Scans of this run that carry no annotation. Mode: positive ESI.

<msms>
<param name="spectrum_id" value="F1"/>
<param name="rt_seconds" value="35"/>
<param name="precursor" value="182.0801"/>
<mz_values>83.060 97.973 98.973 102.969 114.966 122.037 122.057 131.976 137.976 142.022 144.923 149.097 159.970 160.137 163.101 169.105 176.986 182.082</mz_values>
<intensity_values>30 47 35 28 29 31 118 103 31 31 31 44 119 34 31 37 29 999</intensity_values>
</msms>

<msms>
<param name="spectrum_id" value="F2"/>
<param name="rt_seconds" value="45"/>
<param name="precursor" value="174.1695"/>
<mz_values>84.960 85.065 113.026 130.050 131.929 132.001 133.922 140.952 149.043 150.015 153.966 156.102 156.142 157.144 163.030 174.173</mz_values>
<intensity_values>61 76 85 54 41 72 48 48 57 44 50 43 999 85 50 141</intensity_values>
</msms>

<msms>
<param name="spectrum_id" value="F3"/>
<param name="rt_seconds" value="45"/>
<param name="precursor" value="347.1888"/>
<mz_values>105.067 110.072 136.990 143.082 185.169 188.108 211.118 214.168 216.099 217.106 227.005 247.071 248.238 260.162 266.163 323.064 330.173 345.177</mz_values>
<intensity_values>119 99 91 80 80 257 88 94 999 155 91 88 99 94 77 166 146 102</intensity_values>
</msms>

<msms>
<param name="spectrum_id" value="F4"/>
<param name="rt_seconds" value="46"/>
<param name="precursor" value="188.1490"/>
<mz_values>86.098 128.108 145.134 163.942 169.137 181.953 188.147</mz_values>
<intensity_values>168 437 999 44 57 118 86</intensity_values>
</msms>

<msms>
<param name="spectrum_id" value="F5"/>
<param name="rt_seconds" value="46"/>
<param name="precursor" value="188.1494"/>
<mz_values>86.099 86.118 118.931 128.110 129.116 131.117 145.066 145.107 145.136 146.110 163.945 169.132 172.099 188.149</mz_values>
<intensity_values>328 65 41 584 90 79 41 104 999 55 60 54 49 120</intensity_values>
</msms>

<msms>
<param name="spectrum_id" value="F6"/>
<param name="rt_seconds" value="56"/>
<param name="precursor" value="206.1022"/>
<mz_values>115.062 118.068 132.082 142.070 144.086 145.086 146.062 159.093 188.073 189.076</mz_values>
<intensity_values>40 168 78 46 99 67 270 84 999 152</intensity_values>
</msms>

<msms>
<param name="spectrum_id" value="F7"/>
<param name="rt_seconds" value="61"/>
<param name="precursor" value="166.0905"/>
<mz_values>84.961 102.972 120.087 120.983 123.043 125.023 126.055 132.051 143.023 143.997 145.023 150.036 162.009 163.029</mz_values>
<intensity_values>999 87 93 62 72 96 59 53 62 93 146 90 187 62</intensity_values>
</msms>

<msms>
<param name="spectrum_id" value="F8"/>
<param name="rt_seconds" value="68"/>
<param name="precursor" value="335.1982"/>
<mz_values>87.045 100.051 130.088 142.122 146.101 156.077 166.068 190.004 196.005 203.099 206.121 256.990 274.114 275.182 306.947 310.009 313.197 335.198</mz_values>
<intensity_values>141 126 165 121 116 160 126 150 145 257 999 145 247 281 141 155 155 800</intensity_values>
</msms>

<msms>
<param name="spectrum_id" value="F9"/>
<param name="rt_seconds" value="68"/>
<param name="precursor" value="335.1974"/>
<mz_values>130.086 140.074 148.030 156.086 175.106 203.116 206.118 207.123 208.123 219.116 233.156 257.045 275.169 286.026 299.037 307.977 314.838 335.198</mz_values>
<intensity_values>132 105 147 128 135 170 999 132 101 116 143 170 201 120 108 147 105 666</intensity_values>
</msms>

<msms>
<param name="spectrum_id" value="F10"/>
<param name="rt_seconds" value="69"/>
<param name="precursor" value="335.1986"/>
<mz_values>150.078 154.972 175.092 175.115 196.077 206.118 207.034 207.120 220.984 233.154 244.065 274.246 275.179 290.090 314.151 316.131 321.992 335.199</mz_values>
<intensity_values>95 95 72 112 78 757 78 118 101 72 92 81 202 78 104 89 107 999</intensity_values>
</msms>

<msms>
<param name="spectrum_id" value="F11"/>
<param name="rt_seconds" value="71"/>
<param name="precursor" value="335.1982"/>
<mz_values>100.075 130.087 140.989 149.060 151.104 157.100 173.128 185.093 202.093 206.120 226.085 229.023 257.053 272.165 279.175 310.941 311.046 335.197</mz_values>
<intensity_values>91 117 96 258 120 81 250 78 122 414 73 78 75 78 88 83 96 999</intensity_values>
</msms>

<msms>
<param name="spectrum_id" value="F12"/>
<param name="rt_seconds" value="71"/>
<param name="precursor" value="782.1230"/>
<mz_values>144.083 145.086 155.063 161.110 162.112 208.178 415.935 455.807 483.927 525.940 527.549 529.697 594.027 622.041 622.704 632.640 643.066 734.008</mz_values>
<intensity_values>744 102 90 999 109 76 83 76 81 83 90 71 81 150 81 81 88 109</intensity_values>
</msms>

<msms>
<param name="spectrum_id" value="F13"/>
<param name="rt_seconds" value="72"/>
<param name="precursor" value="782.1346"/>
<mz_values>144.083 145.084 161.110 162.113 211.069 459.564 483.027 521.429 540.017 540.967 559.624 591.975 605.482 621.626 621.969 622.037 623.060 669.899</mz_values>
<intensity_values>999 114 911 149 61 55 53 61 61 57 53 53 69 67 76 394 53 59</intensity_values>
</msms>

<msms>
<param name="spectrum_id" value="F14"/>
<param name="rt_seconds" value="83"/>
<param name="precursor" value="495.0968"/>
<mz_values>183.035 201.047 203.023 227.022 245.036 263.048 343.047 361.061 362.063</mz_values>
<intensity_values>71 41 44 120 296 42 79 999 110</intensity_values>
</msms>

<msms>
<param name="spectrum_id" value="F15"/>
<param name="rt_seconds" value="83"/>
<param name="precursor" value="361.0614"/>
<mz_values>165.023 166.050 180.996 183.041 209.013 227.028 245.036 247.083 260.961 263.047 269.031 329.074 331.029 343.044 359.018 359.219 359.289 361.057</mz_values>
<intensity_values>210 106 116 185 141 285 182 128 106 125 106 103 210 135 153 135 113 999</intensity_values>
</msms>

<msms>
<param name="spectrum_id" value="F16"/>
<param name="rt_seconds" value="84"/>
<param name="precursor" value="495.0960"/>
<mz_values>147.014 165.025 183.034 227.022 245.033 343.041 343.060 344.060 361.060 362.061 363.059</mz_values>
<intensity_values>48 55 83 79 357 82 87 45 999 225 65</intensity_values>
</msms>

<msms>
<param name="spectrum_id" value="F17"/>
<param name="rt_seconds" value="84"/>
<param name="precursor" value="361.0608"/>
<mz_values>107.050 108.054 161.120 165.027 184.002 185.018 224.985 227.023 245.036 275.983 322.030 331.027 343.037 343.121 355.151 359.019 359.252 361.060</mz_values>
<intensity_values>122 80 70 161 62 62 80 101 212 76 78 144 78 66 103 346 70 999</intensity_values>
</msms>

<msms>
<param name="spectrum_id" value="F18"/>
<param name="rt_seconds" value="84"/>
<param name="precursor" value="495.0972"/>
<mz_values>165.026 183.035 201.049 209.013 219.047 227.022 245.036 246.038 263.046 343.048 361.060 362.064</mz_values>
<intensity_values>50 137 95 56 41 98 316 52 63 63 999 307</intensity_values>
</msms>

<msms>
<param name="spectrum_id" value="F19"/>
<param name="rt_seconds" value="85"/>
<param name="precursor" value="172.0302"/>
<mz_values>84.960 98.975 101.059 102.973 107.050 108.049 111.082 115.040 119.017 126.095 126.990 128.025 130.044 147.015 150.021 161.034 165.024 167.041</mz_values>
<intensity_values>171 123 76 117 999 76 120 85 101 76 73 114 76 92 231 63 126 107</intensity_values>
</msms>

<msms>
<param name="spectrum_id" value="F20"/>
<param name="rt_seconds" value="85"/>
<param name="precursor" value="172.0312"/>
<mz_values>79.057 88.955 91.055 106.931 107.051 119.015 122.018 128.023 130.010 132.975 136.021 143.997 147.013 148.023 150.009 161.016 165.022 166.029</mz_values>
<intensity_values>54 77 72 70 999 67 65 75 54 44 70 83 124 147 152 54 75 54</intensity_values>
</msms>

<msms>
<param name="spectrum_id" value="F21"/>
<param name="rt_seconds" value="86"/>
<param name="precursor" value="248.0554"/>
<mz_values>107.050 108.053 147.010 165.019 172.028 181.035 188.078 190.040 201.041 201.165 203.029 204.014 208.991 209.012 227.025 232.982 245.003 245.035</mz_values>
<intensity_values>436 212 153 105 150 999 122 156 102 82 108 141 93 88 184 91 141 456</intensity_values>
</msms>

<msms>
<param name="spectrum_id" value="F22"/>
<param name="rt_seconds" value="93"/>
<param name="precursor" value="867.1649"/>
<mz_values>246.011 264.019 282.029 300.042 453.061 454.066 455.064 471.072 472.080 660.117 661.120</mz_values>
<intensity_values>84 189 584 70 999 205 58 267 142 222 162</intensity_values>
</msms>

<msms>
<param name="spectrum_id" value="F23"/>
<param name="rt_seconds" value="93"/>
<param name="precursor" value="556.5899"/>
<mz_values>146.949 162.056 190.056 208.062 224.021 254.036 264.026 273.026 273.225 275.020 282.030 300.042 343.049 359.043 453.395 454.059 475.088 509.020</mz_values>
<intensity_values>94 437 247 999 134 122 119 350 100 150 347 231 134 137 100 147 97 150</intensity_values>
</msms>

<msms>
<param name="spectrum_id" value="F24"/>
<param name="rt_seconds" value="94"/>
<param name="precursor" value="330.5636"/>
<mz_values>134.061 162.056 163.058 190.054 202.021 208.063 209.065 210.043 220.030 229.156 236.040 238.041 254.037 256.048 264.020 282.031 283.037 300.042</mz_values>
<intensity_values>46 999 65 125 53 375 43 73 87 49 97 100 58 96 218 431 72 79</intensity_values>
</msms>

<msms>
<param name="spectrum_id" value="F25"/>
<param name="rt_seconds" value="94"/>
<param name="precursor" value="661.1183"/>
<mz_values>162.057 190.050 208.063 220.031 238.043 246.011 254.038 256.048 264.019 273.024 282.030 283.035 300.038 359.047 453.063 454.065 471.073 472.079</mz_values>
<intensity_values>189 102 310 75 87 67 62 76 231 93 553 52 78 52 999 208 309 72</intensity_values>
</msms>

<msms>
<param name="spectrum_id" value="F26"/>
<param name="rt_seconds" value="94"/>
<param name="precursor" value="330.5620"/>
<mz_values>162.057 163.060 190.051 191.056 202.019 208.062 209.066 210.044 220.029 229.158 238.041 254.035 256.050 264.021 282.029 283.030 300.042</mz_values>
<intensity_values>999 92 153 61 85 216 54 47 87 73 129 57 150 135 513 50 90</intensity_values>
</msms>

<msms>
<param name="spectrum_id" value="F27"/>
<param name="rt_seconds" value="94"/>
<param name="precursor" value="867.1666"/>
<mz_values>162.056 238.041 246.011 256.052 264.019 266.025 282.032 283.040 300.034 453.061 454.068 455.063 471.073 472.077 660.119 661.113</mz_values>
<intensity_values>40 42 85 40 240 43 488 42 50 999 213 91 427 68 304 137</intensity_values>
</msms>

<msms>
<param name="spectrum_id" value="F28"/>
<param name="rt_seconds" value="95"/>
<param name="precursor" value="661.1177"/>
<mz_values>162.056 190.048 208.063 210.044 220.029 238.041 252.027 256.051 264.020 273.026 282.031 283.034 300.038 359.049 453.061 454.066 455.066 471.072</mz_values>
<intensity_values>114 64 137 59 52 68 46 57 211 150 443 46 69 47 999 181 85 303</intensity_values>
</msms>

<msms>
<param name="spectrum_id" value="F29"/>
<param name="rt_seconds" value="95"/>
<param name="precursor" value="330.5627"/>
<mz_values>134.063 162.056 163.060 190.050 202.018 208.062 209.065 220.029 229.157 238.040 239.045 254.038 256.052 264.020 282.030 283.036 284.033 300.040</mz_values>
<intensity_values>70 999 112 392 82 510 55 80 63 113 54 77 120 113 510 78 78 148</intensity_values>
</msms>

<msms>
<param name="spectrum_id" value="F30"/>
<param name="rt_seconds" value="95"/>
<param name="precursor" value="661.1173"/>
<mz_values>162.057 202.021 208.063 220.030 246.007 252.023 256.055 264.023 273.026 282.032 283.035 300.041 453.021 453.062 454.069 455.067 471.072 472.080</mz_values>
<intensity_values>209 105 212 78 70 76 68 232 76 681 120 143 81 999 205 79 292 94</intensity_values>
</msms>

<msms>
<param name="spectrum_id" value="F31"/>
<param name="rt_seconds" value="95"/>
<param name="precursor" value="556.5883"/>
<mz_values>162.057 163.057 173.092 174.030 190.046 208.061 254.040 256.056 264.010 273.025 282.028 359.050 453.051 455.007 469.032 475.034 480.526 509.022</mz_values>
<intensity_values>397 127 104 146 146 999 156 120 270 143 430 172 345 107 111 107 111 218</intensity_values>
</msms>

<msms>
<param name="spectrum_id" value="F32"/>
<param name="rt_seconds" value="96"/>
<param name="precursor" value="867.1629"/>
<mz_values>220.028 238.042 246.011 264.020 282.029 283.033 300.040 453.062 453.435 454.065 455.066 471.071 472.078 494.089 660.115 661.116</mz_values>
<intensity_values>42 46 77 182 447 70 43 999 43 314 54 311 85 56 561 142</intensity_values>
</msms>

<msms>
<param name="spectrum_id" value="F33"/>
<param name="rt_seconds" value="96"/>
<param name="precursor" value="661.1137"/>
<mz_values>162.053 190.052 202.019 208.061 220.032 236.022 238.044 264.021 273.025 282.029 300.041 359.042 453.015 453.064 454.068 471.067 472.071 527.024</mz_values>
<intensity_values>51 65 98 104 107 47 59 183 115 478 112 69 93 999 194 193 172 62</intensity_values>
</msms>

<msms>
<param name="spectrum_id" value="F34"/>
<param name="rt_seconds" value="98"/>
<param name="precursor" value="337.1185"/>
<mz_values>107.050 114.092 131.119 166.093 171.154 178.089 188.184 206.120 207.122 224.148 247.148 264.023 281.012 282.026 300.045 301.009 310.026 318.218</mz_values>
<intensity_values>104 68 57 53 49 51 45 999 212 43 41 46 45 59 62 43 46 54</intensity_values>
</msms>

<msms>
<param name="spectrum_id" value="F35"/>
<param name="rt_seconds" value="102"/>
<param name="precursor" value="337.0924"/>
<mz_values>98.064 120.077 165.080 175.090 181.125 195.111 206.121 208.101 211.091 221.078 236.151 238.128 242.915 299.166 304.122 317.163 320.205 331.227</mz_values>
<intensity_values>561 526 631 491 876 526 561 508 508 456 543 999 561 946 526 561 456 613</intensity_values>
</msms>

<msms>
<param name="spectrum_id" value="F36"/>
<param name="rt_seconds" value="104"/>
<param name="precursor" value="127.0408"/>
<mz_values>84.081 84.945 84.960 99.004 102.979 103.976 120.983 127.041</mz_values>
<intensity_values>90 70 426 74 122 67 118 999</intensity_values>
</msms>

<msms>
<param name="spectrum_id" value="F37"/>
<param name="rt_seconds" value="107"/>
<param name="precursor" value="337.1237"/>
<mz_values>145.104 158.087 169.106 181.138 195.033 197.125 207.115 219.157 237.105 255.073 263.142 276.121 288.895 294.083 317.162 319.183 320.111 331.207</mz_values>
<intensity_values>500 500 500 367 382 617 367 411 367 352 382 441 455 352 999 367 367 455</intensity_values>
</msms>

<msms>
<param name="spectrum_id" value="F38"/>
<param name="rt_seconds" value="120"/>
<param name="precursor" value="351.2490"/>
<mz_values>84.049 110.072 114.094 128.112 129.110 138.971 202.191 206.117 220.127 244.102 276.064 284.125 299.905 316.991 332.258 333.191 349.186 351.247</mz_values>
<intensity_values>101 135 818 104 98 126 153 999 95 101 123 141 98 116 123 101 156 916</intensity_values>
</msms>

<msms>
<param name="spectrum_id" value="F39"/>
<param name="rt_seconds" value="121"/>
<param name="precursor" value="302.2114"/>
<mz_values>99.077 100.082 101.061 132.058 143.119 144.093 157.016 171.120 172.118 183.095 197.895 214.043 218.090 256.986 270.059 283.815 285.176 300.182</mz_values>
<intensity_values>83 120 83 143 999 123 86 339 90 96 113 86 106 83 120 86 86 123</intensity_values>
</msms>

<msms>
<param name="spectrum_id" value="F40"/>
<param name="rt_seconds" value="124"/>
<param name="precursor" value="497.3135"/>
<mz_values>119.051 147.047 177.057 204.106 235.101 263.078 303.174 307.121 351.275 362.222 377.265 405.665 411.402 432.107 465.341 495.173 495.286 497.313</mz_values>
<intensity_values>70 72 65 94 70 65 78 63 118 63 189 63 67 76 65 70 139 999</intensity_values>
</msms>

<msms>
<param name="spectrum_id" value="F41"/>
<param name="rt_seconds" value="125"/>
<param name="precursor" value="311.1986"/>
<mz_values>85.104 150.063 158.936 175.042 184.052 211.147 216.053 221.078 248.903 255.069 256.143 269.057 273.145 285.887 289.043 293.148 309.124 311.199</mz_values>
<intensity_values>89 64 81 69 91 155 108 74 74 69 79 84 69 84 76 113 123 999</intensity_values>
</msms>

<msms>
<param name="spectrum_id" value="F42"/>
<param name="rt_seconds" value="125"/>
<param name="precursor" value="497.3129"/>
<mz_values>112.118 129.132 158.017 167.041 204.107 215.142 265.927 273.071 277.193 303.074 360.023 362.254 363.258 400.995 415.993 427.391 462.810 497.317</mz_values>
<intensity_values>82 64 58 69 137 69 66 60 79 66 79 79 97 64 60 56 75 999</intensity_values>
</msms>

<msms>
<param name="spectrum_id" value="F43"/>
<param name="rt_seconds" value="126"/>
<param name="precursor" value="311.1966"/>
<mz_values>111.091 137.066 151.037 161.006 164.986 194.074 211.144 225.939 236.113 243.091 252.110 266.908 275.154 286.937 293.151 295.032 299.095 311.196</mz_values>
<intensity_values>74 83 58 72 58 67 172 67 87 63 72 92 63 87 96 87 67 999</intensity_values>
</msms>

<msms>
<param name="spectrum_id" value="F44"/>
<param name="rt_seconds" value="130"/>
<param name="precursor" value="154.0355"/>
<mz_values>93.071 97.030 100.020 109.026 113.967 124.992 128.048 130.007 136.060 140.038 142.042 145.031 146.062</mz_values>
<intensity_values>455 309 397 338 500 338 426 235 529 441 617 999 661</intensity_values>
</msms>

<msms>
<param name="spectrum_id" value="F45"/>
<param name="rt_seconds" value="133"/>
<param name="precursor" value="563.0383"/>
<mz_values>271.037 292.977 293.015 294.022 295.009 311.022</mz_values>
<intensity_values>64 75 999 158 104 53</intensity_values>
</msms>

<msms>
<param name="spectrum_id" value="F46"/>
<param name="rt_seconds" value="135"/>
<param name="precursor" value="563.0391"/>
<mz_values>190.091 192.064 206.121 235.997 293.017 293.096 293.172 294.016 295.015 357.062 360.171 363.013 374.137 486.940 499.324 516.535 522.366 531.117</mz_values>
<intensity_values>55 50 65 60 999 53 76 126 65 55 68 71 52 49 102 57 70 65</intensity_values>
</msms>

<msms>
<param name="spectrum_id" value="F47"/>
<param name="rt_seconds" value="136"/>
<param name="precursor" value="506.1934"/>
<mz_values>86.094 120.081 136.077 146.061 147.064 201.128 227.058 254.124 269.129 276.044 278.116 315.138 316.141 372.160 461.171 462.177 478.184 506.195</mz_values>
<intensity_values>149 124 221 177 146 163 121 124 381 121 119 999 144 119 185 149 185 673</intensity_values>
</msms>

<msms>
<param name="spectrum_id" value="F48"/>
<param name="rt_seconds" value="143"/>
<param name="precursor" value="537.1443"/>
<mz_values>187.007 205.018 215.064 223.030 224.028 241.039 242.041 259.051 371.080 372.084 389.092 390.095 412.114</mz_values>
<intensity_values>125 340 44 742 48 999 71 141 540 124 752 221 64</intensity_values>
</msms>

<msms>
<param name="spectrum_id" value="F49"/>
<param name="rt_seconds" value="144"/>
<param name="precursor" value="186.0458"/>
<mz_values>106.979 107.050 108.052 109.034 121.065 135.951 135.988 144.991 146.967 149.061 150.061 161.973 167.075 167.112 177.022 181.042 182.124 186.046</mz_values>
<intensity_values>91 208 74 67 999 70 91 63 113 904 158 84 84 102 141 70 102 387</intensity_values>
</msms>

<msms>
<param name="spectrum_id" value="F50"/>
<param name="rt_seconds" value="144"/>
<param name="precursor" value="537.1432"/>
<mz_values>97.020 187.010 205.019 217.103 223.030 228.742 229.080 241.041 242.043 259.051 347.002 371.081 371.444 372.085 389.089 390.056 390.104 506.603</mz_values>
<intensity_values>59 175 345 55 967 66 92 883 98 157 58 999 59 85 469 59 125 74</intensity_values>
</msms>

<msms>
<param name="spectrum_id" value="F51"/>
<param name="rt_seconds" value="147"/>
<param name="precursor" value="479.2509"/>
<mz_values>84.044 163.059 173.129 207.081 215.146 245.187 251.155 279.136 280.138 281.146 312.368 330.153 381.163 386.897 389.412 391.926 404.697 434.300</mz_values>
<intensity_values>42 52 132 86 44 45 45 999 199 71 52 45 67 61 44 57 52 45</intensity_values>
</msms>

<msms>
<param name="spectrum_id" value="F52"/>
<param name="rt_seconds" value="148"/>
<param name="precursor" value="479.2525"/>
<mz_values>140.071 174.130 201.124 230.083 243.097 271.078 279.135 311.181 334.162 338.067 339.026 351.070 427.726 449.106 452.546 474.223 477.249 479.251</mz_values>
<intensity_values>78 109 93 67 78 70 999 70 70 85 115 85 109 76 76 98 102 82</intensity_values>
</msms>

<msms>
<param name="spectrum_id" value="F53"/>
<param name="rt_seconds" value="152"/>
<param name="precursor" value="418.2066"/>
<mz_values>123.046 165.056 236.130 237.133 253.156 254.159 418.206</mz_values>
<intensity_values>476 131 999 151 980 109 607</intensity_values>
</msms>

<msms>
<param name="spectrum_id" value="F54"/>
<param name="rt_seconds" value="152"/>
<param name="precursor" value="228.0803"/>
<mz_values>114.095 122.066 123.045 153.098 163.074 163.949 165.057 169.019 179.002 185.048 185.074 185.995 197.015 211.073 211.132 215.021 221.012 228.081</mz_values>
<intensity_values>47 36 229 33 48 31 143 43 78 46 46 39 176 67 44 68 48 999</intensity_values>
</msms>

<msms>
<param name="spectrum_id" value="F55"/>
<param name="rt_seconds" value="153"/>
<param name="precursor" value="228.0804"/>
<mz_values>84.963 93.068 123.046 123.103 124.020 124.088 138.058 160.995 169.137 176.070 185.115 188.979 194.991 197.012 200.075 215.022 221.010 228.080</mz_values>
<intensity_values>52 47 185 54 44 56 59 71 56 93 68 58 54 127 52 139 147 999</intensity_values>
</msms>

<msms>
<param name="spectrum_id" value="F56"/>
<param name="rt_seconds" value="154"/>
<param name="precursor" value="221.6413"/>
<mz_values>107.051 108.051 121.066 180.077 206.119 207.125</mz_values>
<intensity_values>999 95 86 48 310 51</intensity_values>
</msms>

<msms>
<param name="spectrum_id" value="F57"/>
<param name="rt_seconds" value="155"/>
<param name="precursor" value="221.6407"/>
<mz_values>107.050 108.054 121.067 149.061 206.120</mz_values>
<intensity_values>999 55 52 40 340</intensity_values>
</msms>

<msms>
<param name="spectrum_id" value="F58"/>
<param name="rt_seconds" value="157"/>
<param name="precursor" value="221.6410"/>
<mz_values>107.051 108.056 121.068 124.078 149.061 199.064 206.120 207.121</mz_values>
<intensity_values>999 67 100 65 54 71 316 57</intensity_values>
</msms>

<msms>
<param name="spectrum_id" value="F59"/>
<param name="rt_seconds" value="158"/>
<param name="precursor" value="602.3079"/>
<mz_values>147.048 150.085 180.105 198.119 206.121 216.124 221.141 223.145 275.179 277.188 341.950 420.256 438.276 443.285 456.264 472.268 584.290 602.305</mz_values>
<intensity_values>187 117 281 161 419 302 117 133 180 195 127 211 99 99 120 104 122 999</intensity_values>
</msms>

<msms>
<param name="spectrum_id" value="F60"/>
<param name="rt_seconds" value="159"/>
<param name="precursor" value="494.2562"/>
<mz_values>88.041 120.085 129.141 182.089 185.163 211.147 230.210 247.115 262.127 265.086 281.151 334.191 348.160 404.006 447.287 491.277 492.289 494.262</mz_values>
<intensity_values>30 27 25 21 22 33 27 39 32 41 25 30 29 24 28 34 59 999</intensity_values>
</msms>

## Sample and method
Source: Homo sapiens
Mass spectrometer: impact
Preparation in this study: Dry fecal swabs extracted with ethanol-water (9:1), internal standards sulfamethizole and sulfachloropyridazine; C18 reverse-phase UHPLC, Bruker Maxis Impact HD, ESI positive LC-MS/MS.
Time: day 24
Extract: ethanol-water (9:1)
Clinical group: healthy
Method: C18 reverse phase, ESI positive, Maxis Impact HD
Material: feces
Study: Malawi Legume Study
MassIVE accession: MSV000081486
